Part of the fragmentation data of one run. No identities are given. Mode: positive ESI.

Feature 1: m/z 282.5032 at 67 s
Ion m/z	RelativeIntensity
109.0795	71
111.1496	113
114.1358	82
121.0753	75
135.0444	159
139.1045	99
141.1183	54
142.0463	47
149.0829	107
163.0857	176
165.0986	47
177.1177	180
191.1146	177
226.0286	52
247.1905	999
248.1808	263
255.1407	54
255.9274	49
263.1994	175
263.9954	216
265.1501	851
266.1723	110

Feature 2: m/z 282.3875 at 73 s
Ion m/z	RelativeIntensity
107.0725	69
109.0568	119
121.1087	187
128.0930	91
135.0753	267
137.1034	94
149.1600	155
163.0753	278
165.1566	70
167.0769	59
177.1961	133
196.2095	58
238.9595	84
245.1687	108
247.1782	999
248.1727	164
255.9456	62
263.1234	109
263.3162	59
264.0272	145
265.2364	777
266.2435	141

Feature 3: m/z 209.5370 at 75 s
Ion m/z	RelativeIntensity
137.0237	999
139.0843	642
149.0845	539
163.0204	185
165.1150	704
190.0832	307

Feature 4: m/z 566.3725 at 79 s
Ion m/z	RelativeIntensity
381.0059	71
446.9587	164
449.9503	97
450.9792	849
451.9873	286
475.0390	360
476.0387	93
485.9803	436
487.0374	253
490.0238	306
491.0359	999
491.9707	214
504.9861	352
505.9968	83
507.9885	725
509.0016	244
515.0141	445
516.0150	96
530.0248	241
531.0598	81
548.0261	874
549.0308	321

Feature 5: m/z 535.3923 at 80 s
Ion m/z	RelativeIntensity
279.0129	999
280.0159	100
479.0457	215

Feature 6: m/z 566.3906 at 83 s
Ion m/z	RelativeIntensity
443.0554	76
446.0385	95
447.0169	157
451.0121	999
452.0109	250
474.9825	354
486.0182	462
486.9718	132
490.0280	342
490.9811	885
491.9748	329
492.9404	72
505.0050	326
506.0550	117
507.9744	608
508.9799	170
515.0270	393
515.9657	144
529.9814	229
530.1659	82
548.0419	820
549.0122	258

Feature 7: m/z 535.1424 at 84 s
Ion m/z	RelativeIntensity
277.0325	104
278.0258	92
279.0137	999
279.9807	109
479.0354	234

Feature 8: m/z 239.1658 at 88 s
Ion m/z	RelativeIntensity
137.0978	47
165.0825	443
179.0717	648
193.0559	685
195.0059	538
221.0188	999

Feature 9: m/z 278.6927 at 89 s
Ion m/z	RelativeIntensity
147.1744	63
191.0645	50
193.0534	69
201.1156	80
220.9373	231
229.1781	162
232.9514	999
233.1140	146
233.9682	254
255.9910	63
259.9280	99
260.1278	45
260.9779	148
261.2435	90
273.9290	49

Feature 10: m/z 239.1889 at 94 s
Ion m/z	RelativeIntensity
165.0627	489
179.0273	710
193.0145	639
194.9975	337
221.0287	999

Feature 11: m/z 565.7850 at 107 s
Ion m/z	RelativeIntensity
277.0269	163
450.9628	480
458.9673	211
463.0669	257
475.0969	197
486.0105	322
490.0109	160
490.9926	492
503.0187	956
504.0228	999
504.9535	648
507.0019	605
507.9908	490
515.0074	219
519.9794	355
521.0518	429
530.0759	227
534.9938	888
536.0460	240
546.0795	155
548.0519	567
549.0171	265

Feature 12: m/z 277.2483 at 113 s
Ion m/z	RelativeIntensity
171.0844	80
213.0840	48
218.8656	105
221.0216	62
232.9642	999
233.2577	146
241.2094	55
248.2093	47
257.0295	108
259.0690	372
260.9350	174

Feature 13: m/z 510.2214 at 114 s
Ion m/z	RelativeIntensity
263.9335	132
277.0245	125
281.9496	186
297.9791	143
339.0297	194
341.9586	266
348.0276	152
364.9892	190
378.0556	115
380.0020	999
381.0337	438
391.0313	148
399.0680	112
406.0208	525
406.9811	161
409.0300	531
423.0380	206
424.0336	562
424.9839	244
464.0416	306
465.9714	194
492.0059	585

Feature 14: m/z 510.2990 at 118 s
Ion m/z	RelativeIntensity
263.9024	221
277.0641	244
281.9814	164
323.0310	131
341.9979	248
361.9439	125
365.0195	260
379.9858	999
381.0232	458
390.9997	162
406.0168	468
407.0576	283
408.0484	161
408.9899	592
410.0762	137
423.0856	142
424.0064	446
425.0475	349
448.0150	153
464.0648	220
466.0230	245
491.9929	756

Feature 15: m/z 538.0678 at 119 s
Ion m/z	RelativeIntensity
294.9686	168
367.9790	130
369.9843	244
407.9983	527
409.0342	377
419.0369	808
432.9922	150
434.0046	297
435.0300	380
437.0414	999
438.0710	204
450.0350	217
451.0194	359
451.9764	376
453.0173	776
476.0101	309
476.9987	155
492.0042	191
494.0275	171
502.0320	170
520.0293	284
521.0117	159

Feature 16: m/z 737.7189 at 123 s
Ion m/z	RelativeIntensity
380.0123	102
409.0254	65
492.0148	106
508.0627	117
510.0195	999

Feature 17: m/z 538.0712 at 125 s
Ion m/z	RelativeIntensity
295.0112	175
370.0266	184
408.0046	380
409.0138	233
419.0386	381
432.9146	112
434.0512	201
434.9948	142
436.0540	206
437.0652	999
450.1498	112
450.9729	230
452.0190	273
453.0216	407
475.9940	157
480.0414	115
491.0385	135
493.9666	107
502.0041	122
518.0756	115
520.0508	344
521.0516	143

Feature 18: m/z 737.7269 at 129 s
Ion m/z	RelativeIntensity
263.0449	58
380.0804	102
405.9900	95
409.0318	80
423.9400	53
491.8055	67
492.0514	132
495.0532	47
507.9600	143
508.8545	74
509.1088	163
510.0608	999
511.1329	59
526.0179	47
527.0308	70
527.9502	116
528.1520	50
615.7452	47
616.4622	50
631.7173	54
690.7952	47
718.8367	52

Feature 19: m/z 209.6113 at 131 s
Ion m/z	RelativeIntensity
111.1327	725
117.0422	999
145.0210	191

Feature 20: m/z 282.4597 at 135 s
Ion m/z	RelativeIntensity
107.0882	51
109.1227	88
111.1244	76
114.1255	113
123.0872	66
136.0536	53
137.1384	50
139.1029	48
149.0930	133
151.1403	64
163.1466	108
170.1995	57
178.1119	56
181.1694	55
191.0901	74
220.9532	58
245.2095	102
247.2136	999
248.2231	117
263.1799	249
265.2211	759
266.1703	97

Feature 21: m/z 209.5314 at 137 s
Ion m/z	RelativeIntensity
129.0784	680
137.1150	252
139.0172	87
163.0530	999
167.1154	199
190.2088	306
190.9586	186

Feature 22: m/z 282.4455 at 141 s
Ion m/z	RelativeIntensity
109.1076	161
111.1126	136
121.1142	119
123.0838	56
125.1196	102
128.1482	56
135.0810	242
137.1635	116
149.0156	88
151.1383	85
163.0741	249
165.1580	68
177.0977	104
191.1371	150
226.9919	59
239.0425	64
240.2405	87
247.1925	999
248.2198	78
263.8714	56
265.2473	860
266.1775	80

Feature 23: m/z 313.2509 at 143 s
Ion m/z	RelativeIntensity
109.1315	202
117.1393	211
123.1235	463
145.0128	999
152.1156	286
176.8918	304
177.0678	263
187.8866	563
188.0508	227
188.9353	243
193.0842	320
195.0748	540
211.0796	453
212.0538	280
227.2615	415
254.8478	296
257.1060	247
258.1467	229
279.1783	170
282.1473	175
296.1850	359
297.0564	639

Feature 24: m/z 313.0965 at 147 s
Ion m/z	RelativeIntensity
139.1248	167
145.0681	656
146.0189	207
169.0528	163
177.0154	999
177.9505	255
187.9172	700
188.1393	279
213.2020	293
227.0270	182
237.2358	270
239.1923	419
242.9179	178
253.1231	383
255.2424	187
257.1047	246
267.0966	389
268.1493	407
269.9907	173
293.0095	272
295.1138	189
297.2145	370

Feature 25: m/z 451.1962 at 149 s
Ion m/z	RelativeIntensity
177.0620	521
212.9246	411
231.0220	519
256.8900	372
258.0041	345
274.9600	269
300.9940	999
313.0833	292
332.0608	393
345.0251	401
351.1169	408
363.0406	794
378.1789	298
387.1660	421
395.9602	276
428.9837	343
431.4895	400
432.0489	290
432.6508	290
433.3877	412
434.0418	413
443.1170	656

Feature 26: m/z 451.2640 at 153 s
Ion m/z	RelativeIntensity
133.1615	256
169.0675	937
177.0718	605
193.9910	268
212.9981	414
257.0202	999
277.2106	269
301.0518	930
308.0842	398
323.1155	293
328.1592	337
353.0503	365
372.9908	333
387.0572	566
391.9601	486
394.9764	282
411.2094	330
415.4919	387
432.0811	754
433.0114	407
434.1470	476
440.9593	238

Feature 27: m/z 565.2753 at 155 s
Ion m/z	RelativeIntensity
284.2407	622
335.0379	508
335.9489	896
337.8687	606
352.0358	497
359.1111	402
468.0532	453
483.8555	417
489.8970	373
492.0166	449
501.7150	608
510.4596	476
518.2042	430
529.0845	372
530.0930	649
530.9081	371
542.0175	539
542.7870	660
546.0815	999
547.0120	362
547.9810	478
548.9415	399

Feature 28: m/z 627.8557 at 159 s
Ion m/z	RelativeIntensity
259.1157	475
310.0132	426
345.0234	425
400.9593	502
419.0605	999
474.9604	921
528.3378	419
533.0540	557
538.2169	481
555.2296	554
563.8721	470
566.6819	517
568.1472	562
572.9045	462
592.1043	658
602.7094	486
603.8655	679
608.0269	675
608.8901	562
610.2508	420
610.9902	725
611.3209	548

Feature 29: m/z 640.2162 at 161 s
Ion m/z	RelativeIntensity
196.1061	500
286.9593	348
297.0532	314
433.1223	340
488.2534	461
494.8967	303
505.3678	300
561.0538	295
563.2832	299
567.2571	397
588.0074	298
593.9481	559
595.1187	296
595.8878	999
604.2568	993
608.3656	448
613.7675	356
618.7407	277
620.9960	530
621.8359	534
622.3390	759
638.2100	293

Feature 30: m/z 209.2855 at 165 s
Ion m/z	RelativeIntensity
118.9893	157
134.9905	144
136.0830	126
137.0630	999
188.9857	51
191.0663	174

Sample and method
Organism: Fungi
Mass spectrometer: amaZon X
Study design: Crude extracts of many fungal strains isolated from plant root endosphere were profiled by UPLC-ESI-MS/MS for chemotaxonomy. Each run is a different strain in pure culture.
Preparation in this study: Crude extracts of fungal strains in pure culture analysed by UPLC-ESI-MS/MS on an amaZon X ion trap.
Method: UPLC-ESI-MS/MS, amaZon X
Material: crude extract of pure fungal culture
Setting: root endosphere isolate
Dataset: Metabolomics-based chemotaxonomy of root endophytic fungi - UPLC-ESI-MS/MS dataset
